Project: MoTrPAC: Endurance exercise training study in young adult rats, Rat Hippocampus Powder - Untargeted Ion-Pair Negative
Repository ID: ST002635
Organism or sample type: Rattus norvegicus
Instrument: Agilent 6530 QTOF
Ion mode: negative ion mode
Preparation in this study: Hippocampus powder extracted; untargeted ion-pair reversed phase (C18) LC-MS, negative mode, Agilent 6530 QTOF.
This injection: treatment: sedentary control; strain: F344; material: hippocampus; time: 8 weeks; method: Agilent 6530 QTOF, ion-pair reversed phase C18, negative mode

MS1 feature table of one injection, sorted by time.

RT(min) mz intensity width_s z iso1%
0.28 59.015 3.6e3 8 - -
0.28 310.203 1.6e3 8 - -
0.28 540.976 1.1e3 19 - -
0.30 592.942 1.0e3 9 - -
0.35 634.894 1.0e3 11 - -
0.38 532.917 1.2e3 17 - -
0.43 558.959 1.0e3 8 - -
0.45 634.885 1.0e3 23 - -
0.45 776.906 9.9e2 16 - -
0.45 610.903 9.9e2 15 - -
0.48 694.909 1.0e3 17 - -
0.50 562.986 1.2e3 29 - -
0.52 576.942 1.2e3 13 - -
0.55 538.999 1.4e3 33 - -
0.57 558.958 1.2e3 14 - -
0.58 510.937 1.2e3 30 - -
0.58 640.952 1.1e3 26 - -
0.60 658.938 1.1e3 16 - -
0.63 616.944 9.9e2 6 - -
0.73 334.978 9.9e2 12 - -
0.77 574.953 1.2e3 23 - -
0.80 634.874 1.1e3 8 - -
0.83 616.918 1.5e3 16 - -
0.88 638.969 1.1e3 9 - -
0.90 618.923 9.9e2 18 - -
0.92 556.972 1.9e3 17 1 25
0.92 540.971 1.8e3 15 - -
0.92 656.961 1.0e3 8 - -
0.93 116.929 1.8e3 15 - -
0.97 158.940 1.0e3 9 - -
1.00 718.972 4.4e3 6 - -
1.00 776.919 2.6e3 6 - -
1.07 676.980 3.8e3 7 - -
1.07 1134.942 3.4e3 7 - -
1.07 757.990 2.9e3 4 - -
1.07 1198.966 2.8e3 7 - -
1.07 1150.923 2.3e3 6 - -
1.08 774.962 3.4e3 7 - -
1.08 968.932 3.4e3 12 - -
1.08 690.956 3.0e3 4 - -
